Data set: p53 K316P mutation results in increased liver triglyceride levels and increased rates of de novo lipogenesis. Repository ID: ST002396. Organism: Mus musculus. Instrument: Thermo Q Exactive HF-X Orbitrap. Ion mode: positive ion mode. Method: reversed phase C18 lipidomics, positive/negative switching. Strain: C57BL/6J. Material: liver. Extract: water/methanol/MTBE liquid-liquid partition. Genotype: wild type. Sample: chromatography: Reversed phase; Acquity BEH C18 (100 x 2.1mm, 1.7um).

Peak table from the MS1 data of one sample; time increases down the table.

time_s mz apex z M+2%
772 843.7318 4.5e7 1 16
772 788.6764 3.7e7 1 17
772 713.5501 3.4e7 1 13
775 632.6342 1.7e9 1 11
775 650.6447 2.2e8 1 12
775 264.2686 1.9e8 1 -
775 614.6237 1.7e8 1 11
775 1322.2651 1.2e8 1 44
776 672.6266 3.3e8 1 11
779 921.6949 4.8e7 1 -
780 971.7106 4.5e7 1 -
782 966.7555 2.8e8 1 -
782 1447.9656 1.4e8 1 -
782 1464.9922 5.4e7 1 -
784 652.6607 3.9e7 1 -
786 916.7395 2.6e8 1 -
786 1497.9814 9.0e7 1 48
786 1515.0084 3.8e7 1 47
787 597.4880 2.0e8 1 -
787 242.2843 3.7e7 1 -
789 942.7547 1.0e9 1 -
789 269.2264 1.9e8 1 3
789 947.7098 1.5e8 1 25
789 647.5035 1.2e8 1 -
789 925.7280 6.9e7 1 -
789 963.6838 5.1e7 1 30
789 645.4878 4.1e7 1 -
790 992.7705 5.7e8 1 26
790 997.7257 7.0e7 1 26
790 840.7074 4.6e7 1 -
790 975.7432 3.2e7 1 23
791 892.7388 6.0e8 1 -
791 897.6942 8.5e7 1 -
791 595.4723 5.7e7 1 -
791 875.7122 5.5e7 1 -
791 1491.0076 4.9e7 1 -
793 623.5034 9.1e7 1 -
794 1423.9644 1.9e8 1 39
794 866.7232 1.6e8 1 -
794 1440.9917 7.2e7 1 42
794 1445.9464 5.0e7 1 -
797 599.5034 2.1e9 1 10
797 1449.9808 1.5e9 1 43
797 1467.0066 6.3e8 1 44
797 1471.9612 2.9e8 1 51
797 764.6761 4.9e7 1 14
799 918.7549 1.7e9 1 -
799 994.7856 2.4e8 1 30
799 901.7267 1.2e8 1 -
799 621.4879 1.2e8 1 -
799 816.7071 6.4e7 1 18
801 968.7705 7.9e8 1 -
801 790.6918 3.4e7 1 14
802 1475.9957 1.6e8 1 46
802 625.5192 1.1e8 1 -
802 1493.0225 6.3e7 1 46
802 1497.9777 3.5e7 1 87
803 842.7234 2.1e8 1 -
803 1020.8023 5.6e7 1 -
805 868.7392 1.0e9 1 -
805 571.4724 1.5e8 1 -
805 851.7128 9.1e7 1 -
805 923.7104 8.6e7 1 -
805 873.6946 7.8e7 1 -
805 547.4726 6.0e7 - -
806 597.4881 5.5e8 1 -
806 877.7282 2.9e8 1 21
806 915.6841 4.1e7 1 30
807 894.7549 2.7e9 1 -
807 647.5037 2.6e8 1 -
807 927.7439 2.2e8 1 -
807 899.7101 1.8e8 1 -
807 964.8338 3.7e7 1 -
809 944.7709 3.3e9 1 -
809 949.7261 2.5e8 1 -
809 965.7005 5.5e7 1 26
809 1014.8495 3.2e7 1 -
811 968.7705 5.2e8 1 -
811 994.7865 2.0e8 1 -
813 1425.9802 5.3e7 1 42
814 1451.9960 4.9e8 1 42
814 1469.0228 2.0e8 1 40
814 595.4724 9.0e7 1 -
814 1473.9775 8.8e7 1 -
815 1478.0115 1.6e8 1 44
815 627.5348 1.1e8 1 10
815 882.7546 1.0e8 1 22
815 1495.0381 6.3e7 1 49
817 623.5035 3.0e8 1 -
817 906.7544 1.3e8 1 -
817 649.5191 1.2e8 1 20
817 929.7583 1.1e8 1 24
817 932.7701 7.4e7 1 -
817 951.7389 6.2e7 - -
817 856.7392 4.5e7 1 20
818 920.7703 3.3e9 1 22
818 903.7435 2.5e8 1 22
818 925.7254 2.0e8 1 -
818 996.8010 1.7e8 1 -
818 495.4409 1.2e8 1 7
818 740.6760 1.2e8 1 11
818 941.6996 6.0e7 1 23
818 990.8493 3.5e7 1 32
820 970.7861 5.5e8 1 -
820 818.7232 1.2e8 1 19
820 792.7074 4.6e7 1 -
821 621.4880 1.2e8 1 -
821 900.7135 8.3e7 - -
821 975.7427 4.2e7 1 -
821 949.7275 4.0e7 1 -
822 844.7394 8.1e8 1 19
822 573.4881 6.3e8 1 -
822 547.4726 2.0e8 1 -
822 875.7105 1.4e8 1 -
822 849.6952 5.0e7 1 -
822 827.7134 4.7e7 1 21
825 896.7704 6.4e9 1 21
825 870.7551 2.4e9 1 19
825 599.5037 2.0e9 1 -
825 879.7437 6.0e8 1 20
825 901.7255 2.7e8 1 -
825 917.6990 4.6e7 1 -
825 966.8478 4.3e7 1 -
825 980.8667 3.4e7 1 -
826 853.7287 2.1e8 1 -
826 571.4725 6.5e7 1 -
828 597.4882 3.3e8 1 -
828 952.7460 3.4e7 - -
829 920.7707 5.1e9 1 -
829 946.7861 1.8e9 1 -
829 903.7435 3.7e8 1 -
829 647.5036 2.7e8 1 -
829 929.7587 1.2e8 1 -
830 925.7260 1.8e8 1 -
832 855.7350 4.1e7 - -
833 1454.0127 5.1e7 1 45
833 1480.0292 3.9e7 1 49
834 858.7551 3.7e8 1 19
834 884.7711 2.9e8 1 19
834 651.5347 9.7e7 1 15
834 561.4882 8.7e7 1 -
834 953.7565 8.5e7 1 29
834 587.5039 6.3e7 1 -
836 948.8013 1.3e9 1 24
836 931.7749 1.4e8 1 23
836 998.8174 8.1e7 1 -
836 943.7158 4.1e7 1 25
836 992.8648 4.1e7 1 23
837 922.7861 4.2e9 1 22
837 905.7594 4.0e8 1 22
837 927.7416 2.4e8 1 -
837 625.5193 2.3e8 1 -
837 649.5195 2.1e8 1 -
839 897.7742 2.9e9 - -
839 623.5039 3.5e8 1 -
839 901.7260 2.8e8 1 -
839 917.7001 4.4e7 1 -
840 974.8166 2.6e8 1 27
840 934.7871 7.4e7 1 -
841 547.4728 1.1e8 1 -
841 851.7102 9.2e7 1 -
841 675.5355 3.2e7 - -
843 846.7554 1.5e9 1 19
843 573.4884 5.3e8 1 -
843 549.4885 2.7e8 1 -
843 820.7395 1.2e8 1 19
843 829.7297 3.2e7 - -
844 898.7860 5.9e9 1 21
844 601.5193 1.5e9 1 -
844 881.7590 4.2e8 1 21
845 872.7708 1.2e10 1 20
845 575.5037 2.6e9 1 -
845 599.5037 2.1e9 1 -
845 855.7440 8.9e8 1 17
845 877.7257 1.9e8 1 -
845 1727.5073 8.1e7 1 68
845 1753.5236 4.6e7 1 85
845 837.7321 4.2e7 1 -
845 942.8507 3.6e7 1 -
845 893.6988 3.5e7 1 -
849 922.7858 2.1e9 1 -
849 905.7576 1.6e8 1 -
849 649.5190 1.3e8 1 -
849 623.5036 1.0e8 1 -
851 927.7417 8.5e7 1 -
852 369.3518 4.6e7 - -
852 953.7581 4.1e7 1 -
854 950.8166 1.1e9 1 23
854 860.7706 4.8e8 1 20
854 933.7899 1.0e8 1 -
854 587.5038 7.3e7 1 -
854 834.7546 6.9e7 1 23
854 563.5040 6.8e7 1 -
854 561.4879 6.5e7 1 -
854 865.7258 3.2e7 1 -
855 924.8014 2.9e9 1 -
855 886.7862 4.5e8 1 20
855 907.7747 3.0e8 1 -
855 929.7569 2.4e8 1 -
855 651.5349 2.4e8 1 24
855 589.5194 9.8e7 1 -
855 912.8018 9.0e7 1 25
855 955.7721 7.6e7 1 27
855 891.7406 3.5e7 1 26
855 945.7302 3.3e7 1 39
856 625.5193 3.4e8 1 -
856 1000.8336 3.2e7 1 -
858 903.7415 2.7e8 1 -
858 976.8323 2.0e8 1 27
858 919.7168 4.5e7 1 -
858 936.8012 4.5e7 1 -
858 968.8657 3.5e7 1 -
859 1002.8475 4.0e7 - -
860 549.4880 2.1e8 1 -
860 829.7995 7.1e7 1 -
862 603.5342 7.2e8 1 -
862 822.7544 6.1e7 1 -
863 900.8015 4.1e9 1 21
863 601.5193 2.8e9 1 -
863 577.5191 1.6e9 1 8
863 1731.5396 1.2e8 1 85
863 1757.5542 5.6e7 1 91
864 874.7862 1.1e10 1 20
864 575.5036 2.0e9 1 -
864 848.7703 1.5e9 1 18
864 857.7592 2.5e8 1 20
864 1705.5258 3.7e7 1 74
866 551.5037 2.2e8 1 9
867 883.7747 1.9e8 1 22
867 853.7254 5.5e7 1 -
869 879.7415 2.7e8 1 -
869 627.5351 2.2e8 1 -
869 905.7574 1.7e8 1 -
869 895.7158 4.1e7 1 -
869 944.8653 4.1e7 1 -
870 976.8336 1.5e8 1 -
871 926.8175 1.5e9 1 -
871 909.7896 1.3e8 1 -
871 653.5507 1.1e8 1 -
871 958.8772 3.2e7 1 -
873 952.8330 6.6e8 1 -
873 978.8481 1.7e8 1 27
873 563.5038 8.6e7 1 -
873 836.7710 6.5e7 1 19
873 935.8054 6.1e7 1 -
873 1079.9482 3.5e7 1 29
874 888.8020 7.4e8 1 21
874 862.7866 3.2e8 1 20
874 914.8175 1.7e8 1 27
874 589.5195 1.4e8 1 -
874 591.5353 1.1e8 1 8
874 893.7574 9.4e7 1 22
874 957.7883 8.2e7 1 29
874 615.5351 5.6e7 1 -
874 867.7415 4.1e7 1 24
874 651.5351 3.4e7 - -
874 565.5195 3.2e7 1 -
875 369.3519 6.6e8 1 4
875 671.5741 1.2e8 1 -
875 666.6189 9.8e7 1 -
875 1053.9306 6.1e7 1 22
877 931.7730 2.5e8 1 -
877 625.5192 8.4e7 1 -
877 947.7456 3.2e7 1 -
878 761.7382 2.8e8 1 15
878 778.7650 8.2e7 1 -
878 735.7224 7.1e7 1 -
878 783.7203 5.8e7 1 -
881 876.8017 5.9e9 1 19
881 603.5347 2.2e9 1 20
881 1735.5703 7.6e7 1 81
881 859.7741 6.4e7 1 20
881 1761.5874 5.5e7 1 62
881 960.8939 3.4e7 - -
882 902.8171 3.4e9 1 21
882 577.5190 2.6e9 1 9
882 629.5504 3.0e8 1 -
882 885.7898 6.4e7 1 24
882 1709.5560 3.3e7 1 107
884 850.7859 1.3e9 1 19
884 551.5037 3.6e8 1 8
885 881.7568 2.7e8 1 -
885 907.7723 2.0e8 1 -
885 631.5660 1.6e8 1 -
885 824.7706 1.1e8 1 20
885 855.7421 6.5e7 1 -
885 897.7304 4.1e7 1 -
886 928.8321 1.2e9 1 23
886 911.8052 6.2e7 1 20
886 946.8793 4.1e7 - -
887 933.7882 1.2e8 1 -
887 978.8492 9.5e7 1 -
890 954.8487 3.8e8 1 -
890 959.8046 4.7e7 1 -
890 655.5664 3.6e7 1 -
890 937.8244 3.4e7 1 -
891 890.8176 3.1e8 1 22
891 591.5351 1.1e8 1 17
891 617.5508 5.4e7 1 -
891 942.8485 4.4e7 1 -
891 895.7718 3.9e7 - -
891 587.5402 3.2e7 1 -
892 916.8329 1.8e8 1 26
892 980.8641 1.3e8 1 -
892 864.8019 1.2e8 1 18
892 563.5403 5.2e7 1 11
892 561.5246 5.1e7 1 -
892 1081.9623 4.8e7 1 32
892 896.7717 4.4e7 1 -
892 860.8091 3.8e7 1 19
892 565.5197 3.5e7 1 -
894 589.5557 4.2e7 1 -
894 537.5243 3.8e7 1 8
894 653.5510 3.7e7 1 -
894 1006.8792 3.5e7 1 -
894 870.8647 3.4e7 1 23
894 886.8248 3.2e7 1 -
896 789.7698 3.8e7 1 16
897 369.3518 7.1e8 1 4
897 673.5898 1.3e8 1 14
897 763.7542 1.1e8 1 17
897 1319.2363 9.5e7 1 53
897 668.6342 4.5e7 1 14
897 1324.1915 3.9e7 1 54
899 956.8640 3.8e8 1 23
899 961.8197 5.1e7 1 -
899 659.5973 4.6e7 1 -
900 904.8333 2.1e9 1 21
900 930.8487 1.2e9 1 23
900 605.5504 8.5e8 1 18
900 631.5663 4.1e8 1 -
900 909.7883 2.9e8 1 20
900 935.8040 1.8e8 1 24
900 657.5819 1.0e8 1 -
900 983.8832 4.4e7 - -
900 925.7624 3.9e7 1 -
901 878.8174 1.3e9 1 19
901 633.5808 1.9e8 1 9
901 883.7727 1.8e8 1 22
902 579.5348 3.7e8 1 8
902 852.8017 2.2e8 1 18
904 857.7576 4.1e7 1 17
911 563.5403 1.7e8 1 -
911 589.5559 9.4e7 1 -
911 918.8487 7.9e7 1 24
911 591.5713 7.6e7 1 -
911 892.8332 6.6e7 1 18
911 888.8390 6.3e7 1 21
911 836.8073 4.7e7 1 20
911 944.8641 4.7e7 1 -
911 841.7626 3.7e7 1 19
912 565.5556 8.6e7 1 9
912 537.5246 6.9e7 1 8
912 862.8232 6.3e7 1 19
912 867.7783 3.9e7 1 -
913 982.8797 6.6e7 - -
917 984.8955 1.2e8 1 26
917 659.5976 9.9e7 1 -
919 932.8646 6.0e8 1 23
919 937.8198 7.0e7 1 19
920 906.8488 6.1e8 1 20
920 958.8801 3.4e8 1 25
920 633.5818 2.4e8 1 18
920 605.5506 1.2e8 1 -
920 911.8039 7.7e7 1 21
920 661.6123 4.9e7 1 11
920 242.2844 4.0e7 1 -
920 963.8356 3.8e7 1 22
921 607.5661 1.5e8 1 10
923 880.8330 1.3e8 1 19
929 591.5718 1.5e8 1 -
929 619.6030 7.9e7 1 9
929 916.8705 5.6e7 1 21
929 563.5406 4.1e7 1 -
931 864.8391 5.0e7 1 19
931 589.5563 4.1e7 1 -
932 565.5561 1.3e8 1 8
932 593.5870 6.3e7 1 9
932 890.8549 4.8e7 1 21
939 960.8964 1.4e8 1 25
939 986.9120 1.2e8 1 26
939 661.6135 4.5e7 1 -
940 934.8806 1.1e8 1 22
942 908.8650 3.8e7 1 20
948 591.5719 6.9e7 1 -
948 918.8861 4.9e7 1 22
950 619.6030 9.5e7 1 22
951 892.8702 4.1e7 1 21
951 565.5560 4.0e7 1 9
953 593.5873 7.2e7 1 10
959 988.9281 5.2e7 1 26
961 962.9121 4.3e7 1 25
964 1195.1261 9.8e7 1 42
969 619.6030 6.7e7 1 -
969 946.9173 3.4e7 1 22
971 647.6342 3.6e7 1 -
989 1263.1885 3.1e8 1 50
989 1246.1615 3.2e7 1 48
1019 1331.2519 3.0e8 1 56
1019 1066.9536 5.0e7 1 33
